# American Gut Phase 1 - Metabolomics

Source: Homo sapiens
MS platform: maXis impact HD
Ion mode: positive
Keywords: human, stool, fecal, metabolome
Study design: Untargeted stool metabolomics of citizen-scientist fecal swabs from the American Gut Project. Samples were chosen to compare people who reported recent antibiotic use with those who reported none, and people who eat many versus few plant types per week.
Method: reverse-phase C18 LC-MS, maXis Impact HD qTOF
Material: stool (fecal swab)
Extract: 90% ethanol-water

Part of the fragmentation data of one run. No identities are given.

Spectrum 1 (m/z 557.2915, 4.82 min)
#;Mass;I(rel) (%)
1;557.292;100
2;555.649;6
3;555.305;11
4;555.259;11
5;555.177;8
6;554.303;6
7;551.307;6
8;542.394;10
9;541.759;5
10;541.399;13
11;515.344;6
12;509.978;5
13;491.752;10
14;423.139;5
15;365.800;7
16;335.147;5
17;330.214;6
18;277.151;6
19;254.150;6
20;241.181;12
21;233.174;9
22;175.131;7
23;168.111;6
24;133.083;6
25;124.082;7
26;122.059;6
27;117.089;19
28;89.060;9

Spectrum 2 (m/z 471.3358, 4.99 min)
#;Mass;I(rel) (%)
1;454.308;4
2;453.305;18
3;172.141;11
4;171.138;100

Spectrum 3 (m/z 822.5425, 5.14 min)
#;Mass;I(rel) (%)
1;822.546;100
2;806.507;5
3;805.526;8
4;172.142;11
5;171.138;94
6;133.087;10
7;89.060;5

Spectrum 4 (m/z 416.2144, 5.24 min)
#;Mass;I(rel) (%)
1;135.081;16
2;120.091;8
3;119.085;100

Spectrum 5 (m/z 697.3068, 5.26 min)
#;Mass;I(rel) (%)
1;697.309;100
2;695.425;8
3;667.033;6
4;660.909;6
5;644.040;6
6;638.291;12
7;637.281;39
8;635.305;6
9;579.279;7
10;577.256;13
11;547.348;6
12;517.238;10
13;501.194;8
14;479.186;7
15;457.215;7
16;425.059;6
17;277.159;8
18;257.172;6
19;256.181;6
20;255.181;9
21;239.145;7
22;228.213;6
23;197.145;6
24;183.122;7
25;171.138;7
26;166.140;6
27;136.933;7
28;133.089;6

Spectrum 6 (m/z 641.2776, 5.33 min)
#;Mass;I(rel) (%)
1;641.282;100
2;639.297;53
3;638.448;4
4;638.054;3
5;582.252;6
6;582.212;4
7;581.260;23
8;579.273;7
9;551.309;3
10;521.231;5
11;519.258;4
12;519.220;3
13;462.219;3
14;461.205;5
15;341.212;4
16;341.168;3
17;339.192;6
18;260.174;3
19;259.166;10
20;258.188;3
21;257.193;3
22;200.143;4
23;199.147;28
24;157.102;9
25;133.084;4
26;131.087;3
27;129.069;4
28;119.085;3

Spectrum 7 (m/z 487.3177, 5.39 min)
#;Mass;I(rel) (%)
1;485.308;100
2;444.152;55
3;443.196;37
4;426.145;45
5;424.261;34
6;418.982;34
7;414.264;41
8;413.253;59
9;412.235;39
10;408.142;40
11;365.141;53
12;353.230;56
13;339.244;42
14;325.218;35
15;282.200;54
16;247.167;54
17;233.189;47
18;215.180;70
19;175.147;50
20;175.100;37
21;163.148;39
22;147.114;57
23;121.103;65
24;119.087;56
25;117.071;50
26;95.085;94
27;83.088;36
28;81.069;73

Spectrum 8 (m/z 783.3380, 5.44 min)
#;Mass;I(rel) (%)
1;783.348;100
2;779.488;8
3;724.330;14
4;723.326;15
5;670.650;7
6;663.419;6
7;663.288;12
8;642.320;6
9;619.861;6
10;617.012;6
11;614.379;7
12;604.288;7
13;573.822;6
14;557.311;6
15;545.179;7
16;543.267;9
17;483.242;7
18;483.212;6
19;423.224;9
20;405.169;12
21;249.144;7
22;245.154;6
23;201.163;10
24;196.120;7
25;175.093;6
26;155.079;8
27;133.088;7
28;103.044;6

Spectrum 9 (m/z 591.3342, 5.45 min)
#;Mass;I(rel) (%)
1;591.339;100
2;589.352;9
3;589.268;6
4;588.382;6
5;588.339;5
6;529.339;6
7;515.276;6
8;513.266;11
9;475.232;5
10;453.253;8
11;407.170;6
12;393.189;5
13;370.765;5
14;351.237;5
15;317.259;5
16;275.197;5
17;275.116;6
18;269.209;7
19;229.153;6
20;221.136;6
21;211.146;5
22;199.122;5
23;197.120;9
24;191.175;5
25;146.095;6
26;133.085;11
27;101.074;5
28;98.068;5

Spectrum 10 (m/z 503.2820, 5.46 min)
#;Mass;I(rel) (%)
1;503.283;100
2;501.314;5
3;501.287;5
4;482.443;3
5;482.362;4
6;457.280;6
7;440.144;7
8;427.224;9
9;420.267;3
10;387.748;4
11;376.226;3
12;367.215;8
13;351.207;4
14;310.168;4
15;277.219;3
16;261.187;4
17;247.168;10
18;212.124;4
19;187.141;6
20;173.082;4
21;171.140;4
22;171.011;6
23;137.042;4
24;135.113;5
25;133.087;4
26;100.088;4
27;95.045;3
28;89.061;3

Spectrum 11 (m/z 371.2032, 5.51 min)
#;Mass;I(rel) (%)
1;371.204;100
2;369.231;5
3;359.986;2
4;355.264;2
5;346.219;2
6;337.246;7
7;329.204;8
8;328.202;10
9;313.212;4
10;291.200;3
11;271.230;3
12;268.994;3
13;254.193;3
14;252.234;2
15;243.172;2
16;222.084;4
17;213.165;3
18;205.195;2
19;203.179;2
20;172.010;3
21;171.113;3
22;160.119;2
23;158.076;2
24;123.112;3
25;105.068;3
26;98.978;4
27;91.056;3
28;81.070;3

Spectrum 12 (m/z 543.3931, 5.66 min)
#;Mass;I(rel) (%)
1;543.394;8
2;526.366;6
3;525.363;19
4;200.173;13
5;199.169;100

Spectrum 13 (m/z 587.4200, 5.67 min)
#;Mass;I(rel) (%)
1;587.419;17
2;570.393;6
3;569.389;22
4;200.172;12
5;199.169;100
6;133.085;6

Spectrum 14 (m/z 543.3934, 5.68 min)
#;Mass;I(rel) (%)
1;543.393;8
2;526.367;5
3;525.364;19
4;200.173;12
5;199.169;100
6;133.086;4
7;89.059;4

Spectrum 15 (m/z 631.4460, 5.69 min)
#;Mass;I(rel) (%)
1;631.447;28
2;614.420;6
3;613.416;19
4;200.173;13
5;199.169;100
6;133.086;6
7;89.060;4

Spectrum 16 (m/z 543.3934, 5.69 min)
#;Mass;I(rel) (%)
1;543.393;8
2;526.368;5
3;525.364;15
4;200.173;12
5;199.169;100
6;133.086;4

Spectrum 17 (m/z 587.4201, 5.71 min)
#;Mass;I(rel) (%)
1;587.419;14
2;570.394;5
3;569.390;15
4;200.172;13
5;199.169;100
6;133.087;5
7;89.060;4

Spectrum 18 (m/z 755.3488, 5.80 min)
#;Mass;I(rel) (%)
1;755.352;100
2;753.492;9
3;753.367;77
4;753.100;8
5;752.451;5
6;752.383;9
7;751.472;5
8;696.327;14
9;695.321;22
10;694.356;10
11;693.356;12
12;644.066;6
13;635.297;11
14;634.335;5
15;633.326;8
16;613.334;5
17;575.318;8
18;573.308;9
19;515.262;8
20;513.297;9
21;453.275;5
22;197.135;6
23;185.133;5
24;177.112;6
25;157.106;8
26;145.100;8
27;133.091;5
28;121.102;6

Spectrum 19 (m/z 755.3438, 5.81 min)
#;Mass;I(rel) (%)
1;755.349;100
2;753.370;82
3;696.325;10
4;695.326;26
5;694.361;6
6;693.349;18
7;635.360;5
8;635.301;14
9;634.337;5
10;633.320;8
11;575.282;5
12;574.301;4
13;573.293;6
14;560.698;4
15;515.264;5
16;455.239;9
17;453.251;6
18;395.215;6
19;394.224;5
20;339.255;6
21;253.198;4
22;225.164;4
23;177.111;5
24;159.114;4
25;157.096;4
26;155.085;4
27;119.087;6
28;107.088;4

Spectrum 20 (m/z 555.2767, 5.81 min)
#;Mass;I(rel) (%)
1;555.272;100
2;553.329;95
3;512.827;13
4;512.318;17
5;496.254;13
6;495.259;19
7;435.231;13
8;433.203;12
9;380.177;13
10;376.229;13
11;297.171;12
12;281.243;13
13;263.243;12
14;227.203;18
15;201.161;14
16;199.170;35
17;199.133;25
18;177.126;18
19;177.109;11
20;166.090;21
21;155.104;17
22;136.087;11
23;133.083;24
24;125.127;12
25;124.082;11
26;117.070;16
27;89.063;29
28;87.047;17

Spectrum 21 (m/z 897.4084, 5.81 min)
#;Mass;I(rel) (%)
1;897.412;100
2;895.446;10
3;895.392;12
4;894.440;17
5;893.538;8
6;839.392;20
7;837.391;37
8;818.207;10
9;777.374;23
10;756.411;10
11;724.499;8
12;718.349;11
13;717.390;8
14;698.737;8
15;680.706;8
16;659.307;14
17;597.289;10
18;538.290;8
19;537.275;8
20;501.285;8
21;497.270;11
22;353.241;10
23;317.230;11
24;237.163;11
25;181.109;9
26;167.097;11
27;143.090;8
28;119.083;12

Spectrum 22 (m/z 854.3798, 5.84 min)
#;Mass;I(rel) (%)
1;854.392;100
2;852.599;26
3;852.535;46
4;851.101;28
5;848.504;21
6;845.040;22
7;781.099;24
8;771.956;24
9;716.463;26
10;642.269;27
11;628.779;21
12;615.321;28
13;553.278;24
14;534.266;21
15;480.279;22
16;433.887;21
17;411.262;26
18;393.179;27
19;337.229;22
20;281.143;22
21;246.195;21
22;185.138;22
23;177.112;32
24;159.120;21
25;133.091;24
26;131.086;21
27;125.087;21
28;93.069;21

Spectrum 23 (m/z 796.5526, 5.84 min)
#;Mass;I(rel) (%)
1;796.548;100
2;794.772;12
3;794.512;19
4;793.565;12
5;793.481;45
6;707.456;17
7;682.021;10
8;634.629;11
9;595.318;11
10;537.808;11
11;495.312;13
12;483.293;10
13;448.287;10
14;418.688;12
15;393.212;13
16;371.178;10
17;343.144;13
18;247.203;18
19;227.189;14
20;221.137;11
21;198.160;12
22;193.133;12
23;177.112;16
24;175.091;10
25;133.096;10
26;102.067;16
27;89.058;11
28;87.044;17

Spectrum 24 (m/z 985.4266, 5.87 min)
#;Mass;I(rel) (%)
1;985.430;100
2;983.442;48
3;982.499;6
4;981.472;6
5;973.039;7
6;962.262;7
7;940.784;6
8;926.397;9
9;925.412;19
10;923.427;14
11;906.570;6
12;888.621;7
13;863.402;9
14;793.423;6
15;744.349;7
16;743.357;7
17;684.959;7
18;595.312;6
19;563.316;6
20;483.277;6
21;479.228;6
22;364.241;6
23;248.133;6
24;235.149;8
25;195.125;6
26;173.126;6
27;159.115;11
28;133.087;10

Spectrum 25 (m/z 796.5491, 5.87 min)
#;Mass;I(rel) (%)
1;796.556;100
2;793.493;10
3;792.572;6
4;739.004;5
5;726.881;6
6;715.519;5
7;708.449;4
8;678.081;6
9;675.328;6
10;639.418;5
11;572.352;6
12;565.821;5
13;527.285;4
14;497.290;5
15;471.809;5
16;452.198;6
17;451.229;5
18;440.262;4
19;353.239;4
20;331.191;4
21;263.160;5
22;242.278;4
23;203.113;5
24;197.117;11
25;171.136;6
26;157.102;5
27;129.070;4
28;121.066;4

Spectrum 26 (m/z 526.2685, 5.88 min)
#;Mass;I(rel) (%)
1;526.270;100
2;524.290;17
3;523.288;49
4;466.249;22
5;465.247;73
6;464.267;7
7;463.262;10
8;411.156;12
9;406.226;12
10;405.227;75
11;403.249;13
12;345.202;41
13;343.223;8
14;285.184;6
15;227.206;6
16;204.182;7
17;203.180;22
18;191.154;5
19;161.131;7
20;147.116;14
21;135.119;5
22;133.090;6
23;121.102;9
24;119.086;11
25;117.068;4
26;109.099;5
27;107.088;7
28;93.069;7

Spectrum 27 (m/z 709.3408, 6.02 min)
#;Mass;I(rel) (%)
1;709.347;100
2;707.501;8
3;707.420;23
4;707.339;7
5;706.974;5
6;706.427;13
7;706.345;6
8;651.326;7
9;649.315;25
10;644.616;5
11;627.465;8
12;589.302;8
13;529.264;7
14;453.172;5
15;409.243;6
16;328.220;6
17;297.241;10
18;247.206;5
19;222.145;5
20;221.138;6
21;183.891;4
22;177.114;11
23;168.104;5
24;145.102;5
25;133.086;15
26;131.070;10
27;118.089;5
28;111.082;5

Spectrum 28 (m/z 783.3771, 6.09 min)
#;Mass;I(rel) (%)
1;783.379;100
2;781.497;10
3;781.393;83
4;780.496;6
5;779.512;14
6;779.358;7
7;741.356;6
8;724.362;14
9;723.361;24
10;721.379;16
11;710.569;6
12;663.343;7
13;661.348;13
14;603.315;6
15;602.344;7
16;543.288;13
17;484.274;7
18;483.272;8
19;481.294;9
20;363.206;6
21;229.143;7
22;187.151;6
23;171.138;11
24;145.103;11
25;133.086;16
26;131.087;6
27;102.064;7
28;89.061;7

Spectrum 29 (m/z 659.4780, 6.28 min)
#;Mass;I(rel) (%)
1;659.477;19
2;641.448;12
3;228.204;14
4;227.201;100
5;133.086;6
6;89.060;6

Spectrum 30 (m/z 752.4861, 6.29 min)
#;Mass;I(rel) (%)
1;752.487;100
2;749.955;2
3;749.452;2
4;748.530;2
5;551.304;3
6;228.204;2
7;227.200;2
8;177.112;3
9;133.086;2
10;89.060;2

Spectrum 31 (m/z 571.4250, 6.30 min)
#;Mass;I(rel) (%)
1;571.425;11
2;554.399;5
3;553.395;17
4;228.204;14
5;227.201;100
6;133.086;5
7;89.060;4

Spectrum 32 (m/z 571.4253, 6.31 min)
#;Mass;I(rel) (%)
1;571.425;10
2;554.399;5
3;553.395;17
4;228.204;16
5;227.201;100
6;133.086;5
7;89.060;4

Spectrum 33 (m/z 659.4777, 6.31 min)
#;Mass;I(rel) (%)
1;659.477;18
2;642.451;4
3;641.448;11
4;228.205;16
5;227.201;100
6;133.086;6
7;89.060;5

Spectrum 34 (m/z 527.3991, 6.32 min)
#;Mass;I(rel) (%)
1;527.399;4
2;510.372;5
3;509.368;16
4;228.204;15
5;227.201;100

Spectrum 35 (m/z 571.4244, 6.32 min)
#;Mass;I(rel) (%)
1;571.425;11
2;554.399;5
3;553.395;17
4;228.204;16
5;227.201;100
6;133.086;4
7;89.060;4

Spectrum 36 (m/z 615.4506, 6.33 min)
#;Mass;I(rel) (%)
1;615.450;16
2;598.426;6
3;597.422;14
4;228.204;16
5;227.201;100
6;133.086;5
7;89.060;4

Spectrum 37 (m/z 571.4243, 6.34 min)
#;Mass;I(rel) (%)
1;571.424;10
2;554.398;5
3;553.395;17
4;228.204;16
5;227.201;100
6;133.086;5

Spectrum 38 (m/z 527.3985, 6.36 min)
#;Mass;I(rel) (%)
1;527.399;6
2;510.372;5
3;509.370;17
4;228.204;15
5;227.201;100

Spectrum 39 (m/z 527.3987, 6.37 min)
#;Mass;I(rel) (%)
1;527.399;6
2;510.372;5
3;509.369;15
4;228.204;15
5;227.201;100

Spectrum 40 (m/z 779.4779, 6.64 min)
#;Mass;I(rel) (%)
1;779.476;100
2;777.490;16
3;777.435;5
4;776.491;9
5;776.439;7
6;775.492;11
7;723.395;5
8;721.403;3
9;699.528;2
10;690.301;3
11;663.375;3
12;603.355;3
13;545.898;3
14;509.296;2
15;467.252;2
16;325.274;5
17;285.223;2
18;228.202;10
19;227.201;21
20;227.148;2
21;227.084;2
22;177.114;6
23;173.140;2
24;147.115;3
25;133.087;5
26;131.087;3
27;115.056;3
28;89.058;3

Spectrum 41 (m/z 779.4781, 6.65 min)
#;Mass;I(rel) (%)
1;779.480;100
2;777.492;10
3;777.136;2
4;776.496;9
5;776.427;4
6;775.487;13
7;753.422;2
8;723.392;4
9;721.382;3
10;663.365;2
11;645.345;3
12;603.364;4
13;601.337;2
14;586.877;2
15;543.332;2
16;482.282;2
17;423.282;2
18;405.259;2
19;325.275;4
20;261.219;2
21;247.202;3
22;228.204;3
23;227.202;12
24;185.132;2
25;147.084;3
26;143.086;2
27;133.083;3
28;87.044;5

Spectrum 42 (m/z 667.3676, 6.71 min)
#;Mass;I(rel) (%)
1;667.368;100
2;665.390;25
3;664.478;3
4;664.439;4
5;664.380;4
6;651.467;2
7;609.356;3
8;608.346;3
9;607.341;18
10;605.361;4
11;548.328;4
12;547.324;10
13;545.349;3
14;488.301;3
15;487.308;7
16;486.330;3
17;427.282;3
18;367.263;3
19;325.274;12
20;285.256;2
21;249.133;2
22;228.208;5
23;227.202;42
24;203.177;3
25;133.087;6
26;119.086;3
27;105.072;3
28;89.060;4

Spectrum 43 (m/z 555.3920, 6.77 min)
#;Mass;I(rel) (%)
1;555.394;11
2;553.304;10
3;509.370;5
4;255.232;17
5;228.204;16
6;227.201;100
7;133.086;8

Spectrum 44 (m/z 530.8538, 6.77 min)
#;Mass;I(rel) (%)
1;530.851;6
2;529.299;54
3;522.840;7
4;522.350;7
5;520.377;5
6;457.276;11
7;256.234;13
8;255.232;100
9;254.140;4
10;199.127;4
11;177.114;5
12;133.085;17
13;89.060;9
14;87.045;5

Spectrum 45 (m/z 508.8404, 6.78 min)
#;Mass;I(rel) (%)
1;508.843;9
2;507.293;14
3;500.827;6
4;500.333;4
5;256.234;18
6;255.232;100
7;228.203;11
8;227.200;69
9;188.103;5
10;177.113;12
11;133.088;7
12;89.061;8

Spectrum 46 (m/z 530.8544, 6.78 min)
#;Mass;I(rel) (%)
1;530.852;12
2;529.302;36
3;457.283;8
4;256.236;17
5;255.232;100
6;211.204;5
7;210.121;5
8;166.089;4
9;133.085;10
10;89.057;6

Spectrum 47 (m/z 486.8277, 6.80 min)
#;Mass;I(rel) (%)
1;485.271;15
2;256.234;13
3;255.232;100
4;211.205;7
5;133.087;13
6;95.087;6
7;89.060;7

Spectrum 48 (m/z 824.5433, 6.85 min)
#;Mass;I(rel) (%)
1;824.544;100
2;821.594;2
3;820.589;3
4;595.334;2
5;256.235;4
6;255.233;4

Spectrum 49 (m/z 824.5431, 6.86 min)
#;Mass;I(rel) (%)
1;824.545;100
2;820.590;3
3;595.328;2
4;257.241;2
5;256.236;3
6;255.234;3

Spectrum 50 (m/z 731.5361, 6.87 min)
#;Mass;I(rel) (%)
1;731.535;21
2;713.506;7
3;256.236;17
4;255.232;100
5;133.086;6
6;89.060;5

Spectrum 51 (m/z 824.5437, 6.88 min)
#;Mass;I(rel) (%)
1;824.544;100
2;821.587;2
3;820.590;4
4;595.331;2
5;257.238;2
6;256.236;3
7;255.232;4
